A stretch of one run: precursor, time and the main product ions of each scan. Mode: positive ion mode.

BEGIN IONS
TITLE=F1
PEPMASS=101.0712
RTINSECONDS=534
101.0719 100
84.0402 7
END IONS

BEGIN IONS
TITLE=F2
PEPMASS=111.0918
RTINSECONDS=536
111.0911 100
80.0212 2
END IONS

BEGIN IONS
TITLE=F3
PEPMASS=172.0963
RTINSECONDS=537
172.0984 100
156.0747 64
END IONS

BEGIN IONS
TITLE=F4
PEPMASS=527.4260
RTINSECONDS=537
527.4279 100
525.4072 15
337.0966 12
111.0872 12
233.1782 11
285.1827 11
101.0745 10
467.1965 10
166.0887 10
467.0977 10
219.7488 9
224.0788 9
163.9154 9
212.1441 9
377.7848 9
210.1125 9
217.1072 9
466.2988 9
161.1198 9
248.1633 9
252.8772 9
189.1176 8
191.0473 8
411.3094 8
109.0618 8
490.4615 8
199.0577 8
316.2395 8
END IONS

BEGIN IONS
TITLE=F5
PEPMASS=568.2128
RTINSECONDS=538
337.1046 100
172.0956 29
271.1933 21
553.4005 20
566.3751 19
461.2550 18
336.1883 17
307.9052 17
121.0429 17
343.1392 17
566.7029 17
268.1602 16
224.2038 15
337.1696 15
89.0633 15
251.1319 15
251.1760 15
254.0995 15
164.9255 15
338.1110 14
421.2271 14
223.1393 14
208.1322 14
266.2492 14
252.1600 13
148.0921 13
267.1588 13
276.1399 13
END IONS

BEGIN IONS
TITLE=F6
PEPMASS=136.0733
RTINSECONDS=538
119.0615 100
109.0784 70
122.0467 50
END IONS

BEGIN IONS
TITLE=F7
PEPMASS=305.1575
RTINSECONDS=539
305.1587 100
135.1162 16
153.1059 15
175.1514 15
262.8344 14
271.0754 14
303.1457 14
237.0926 13
159.1146 13
115.0659 13
288.1752 11
220.0613 11
284.0388 10
167.0355 9
289.2766 8
176.1025 8
292.1206 8
247.1276 6
222.9492 4
288.1381 3
END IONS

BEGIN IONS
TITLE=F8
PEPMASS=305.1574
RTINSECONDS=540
305.1576 100
303.1477 20
113.0594 16
189.0848 14
285.1895 14
200.1194 13
172.0942 13
288.2665 13
214.0334 13
185.8915 12
187.1215 12
128.0155 11
245.1657 11
138.9072 11
251.1729 11
190.1991 10
280.8513 10
236.1232 10
220.0643 9
223.0859 9
200.8852 9
220.9973 9
303.1028 8
262.8441 7
162.0473 7
200.2573 7
263.1214 6
199.9788 4
END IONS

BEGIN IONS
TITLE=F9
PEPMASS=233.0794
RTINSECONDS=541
233.0790 100
87.0447 30
172.0927 14
173.1211 12
190.1103 12
148.0804 10
100.0797 10
161.0696 10
173.1002 9
174.1009 9
177.0991 8
190.9011 8
174.0694 7
193.0804 7
215.1319 6
END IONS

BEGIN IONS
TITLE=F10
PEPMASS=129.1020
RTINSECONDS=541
129.1030 100
87.0535 24
END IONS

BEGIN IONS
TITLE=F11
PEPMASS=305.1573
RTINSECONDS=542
305.1567 100
172.0842 16
113.0596 16
166.8715 15
263.1961 15
139.0552 14
262.8382 14
160.9864 14
303.1761 14
263.1252 13
282.8981 13
246.1603 12
258.0894 11
303.1404 11
223.1012 11
251.1261 11
245.1693 10
190.9845 10
229.0620 10
221.0775 10
END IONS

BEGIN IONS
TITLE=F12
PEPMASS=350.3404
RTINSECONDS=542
350.3426 100
321.3255 24
332.2128 23
221.2402 23
107.0840 18
145.9253 18
333.3444 18
219.0043 17
133.0974 16
331.1953 16
306.3171 15
186.1061 15
151.1087 15
149.1079 14
322.1044 14
300.7852 13
325.0298 13
332.2418 13
249.1545 13
217.0813 12
322.3099 12
283.2761 11
261.1070 11
333.2981 10
234.1117 10
229.8571 9
334.3070 9
291.1570 9
END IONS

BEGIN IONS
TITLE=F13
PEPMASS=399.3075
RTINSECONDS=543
399.3101 100
337.1118 17
357.1422 14
141.0882 14
286.0367 14
294.1330 12
381.2520 12
135.1142 12
206.0868 12
351.8641 12
184.8894 12
296.2919 12
261.1210 11
171.1022 11
353.3650 11
288.1624 11
352.9838 11
360.9170 11
280.1193 11
359.3097 11
212.9532 11
397.1245 10
137.1602 10
211.1437 10
154.9618 10
369.2018 9
397.3424 9
232.1112 9
END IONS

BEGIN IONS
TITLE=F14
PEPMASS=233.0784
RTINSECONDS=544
233.0783 100
172.0976 39
87.0425 23
162.0702 12
131.0886 11
173.1026 10
124.0870 10
160.0994 10
217.2304 9
190.9007 9
208.9047 9
193.0781 8
150.1024 8
215.1112 8
175.1542 8
190.1252 7
185.8835 7
158.0832 4
174.9175 3
END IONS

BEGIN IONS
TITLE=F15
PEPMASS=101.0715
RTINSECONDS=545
101.0700 100
101.0166 35
101.1023 26
100.1095 25
END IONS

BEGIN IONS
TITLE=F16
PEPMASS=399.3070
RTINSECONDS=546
399.3083 100
397.3342 23
172.0981 23
135.1118 18
397.3998 17
205.0235 16
355.2171 15
353.1779 15
354.2248 15
329.0420 14
338.1016 13
353.3572 13
337.2942 12
198.1921 12
352.3377 12
397.2391 11
145.1121 11
130.1049 11
152.1530 11
299.0565 11
254.1026 11
289.1079 11
341.2455 10
230.1493 10
379.3045 10
260.9975 10
296.2883 9
270.9710 9
END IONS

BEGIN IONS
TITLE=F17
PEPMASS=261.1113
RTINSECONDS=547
261.1136 100
148.9356 6
127.1152 6
218.1077 6
176.0871 6
145.0236 6
169.1263 5
232.1535 5
207.1328 5
148.1117 5
186.1114 5
139.0715 4
201.1166 4
248.9819 4
215.1055 3
159.1200 3
135.0749 2
258.8372 2
90.9763 1
END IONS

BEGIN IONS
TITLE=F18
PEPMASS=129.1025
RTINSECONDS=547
129.1011 100
111.0895 33
END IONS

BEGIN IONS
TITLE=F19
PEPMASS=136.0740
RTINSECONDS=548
136.0718 100
121.0715 35
107.0923 26
81.0723 24
119.0651 21
117.9612 17
105.9493 7
END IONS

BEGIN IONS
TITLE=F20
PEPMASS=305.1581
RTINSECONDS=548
305.1559 100
265.1835 15
162.0932 13
303.1488 11
150.9514 10
213.0925 10
204.1080 10
289.2738 10
290.2722 9
222.1252 9
107.0429 8
162.9981 7
205.1745 7
303.2141 7
303.1217 7
238.0370 6
286.1645 6
158.1684 3
263.2574 2
202.0878 1
178.0289 1
END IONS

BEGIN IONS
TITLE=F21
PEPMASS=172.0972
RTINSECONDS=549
172.1004 100
87.0446 78
85.0971 43
146.0718 38
97.0675 36
107.0614 30
157.0876 30
132.9987 26
152.0526 25
147.8385 22
132.1220 18
END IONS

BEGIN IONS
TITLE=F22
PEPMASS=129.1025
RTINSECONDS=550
129.1007 100
102.0684 20
END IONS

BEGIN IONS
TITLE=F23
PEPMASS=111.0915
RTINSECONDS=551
111.0912 100
107.0942 8
END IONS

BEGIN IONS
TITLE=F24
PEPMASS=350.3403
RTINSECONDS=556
350.3429 100
308.3277 31
333.3052 30
226.9602 29
321.9791 27
151.0939 25
124.1025 21
127.1111 21
233.0770 21
133.0834 20
270.8891 19
288.8340 18
111.1146 18
283.0248 18
304.2624 18
219.1864 18
310.2683 18
247.1247 17
334.3210 17
231.0580 17
320.2155 17
348.1776 17
282.1324 16
253.2190 16
309.1696 16
169.0821 15
220.1913 15
180.9052 15
END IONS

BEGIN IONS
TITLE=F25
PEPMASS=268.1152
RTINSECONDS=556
186.1122 100
268.1189 82
187.1192 22
172.0973 22
101.0599 19
87.0424 17
208.0894 17
194.0806 13
266.0808 13
100.0736 12
249.1471 11
213.1154 10
141.8826 10
207.0983 9
266.1878 9
89.9777 9
200.1280 9
225.2024 9
86.0995 9
209.0657 9
159.0847 9
181.0952 9
212.1124 9
97.0988 9
132.9848 9
130.8361 8
266.1651 8
181.0336 8
END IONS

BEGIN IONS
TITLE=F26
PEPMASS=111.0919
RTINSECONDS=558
111.0913 100
111.0677 51
110.0689 41
111.1525 10
111.1378 6
END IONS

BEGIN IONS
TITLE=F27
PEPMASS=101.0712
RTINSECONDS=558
101.0691 100
100.0718 31
100.1096 30
END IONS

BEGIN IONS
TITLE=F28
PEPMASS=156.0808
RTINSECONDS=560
156.0806 100
139.1113 22
141.9869 17
126.0571 14
END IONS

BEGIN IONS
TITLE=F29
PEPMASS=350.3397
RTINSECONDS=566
350.3438 100
306.1568 21
125.1235 20
101.0706 16
239.1301 15
308.1813 14
315.2049 13
281.1250 13
186.0978 12
315.3002 12
291.1908 12
184.8982 11
235.1896 11
240.0841 11
333.3009 11
149.1297 11
233.9685 11
156.9530 10
236.0441 10
151.0942 10
324.1126 10
209.0715 10
291.2993 10
303.2970 10
321.3054 10
293.1380 9
310.8151 9
348.2891 9
END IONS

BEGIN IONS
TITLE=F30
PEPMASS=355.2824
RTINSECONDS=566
355.2821 100
353.3493 23
123.0925 7
323.1683 7
217.9227 7
353.2265 6
88.9828 6
254.0931 6
226.9513 6
286.0500 5
222.9140 5
313.1714 5
314.1714 5
242.8833 5
353.4171 5
147.0514 5
283.1621 5
315.1837 5
143.1168 5
273.9673 5
339.3531 5
161.0140 5
231.0370 5
353.2758 5
198.1781 5
185.0875 4
208.9163 4
149.0253 4
END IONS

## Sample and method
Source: Homo sapiens
Mass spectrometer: maXis (Bruker Daltonics maXis series)
Study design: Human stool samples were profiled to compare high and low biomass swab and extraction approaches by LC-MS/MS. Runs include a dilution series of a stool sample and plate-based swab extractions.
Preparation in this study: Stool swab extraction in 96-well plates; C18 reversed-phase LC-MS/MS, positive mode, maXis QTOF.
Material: human stool
Project: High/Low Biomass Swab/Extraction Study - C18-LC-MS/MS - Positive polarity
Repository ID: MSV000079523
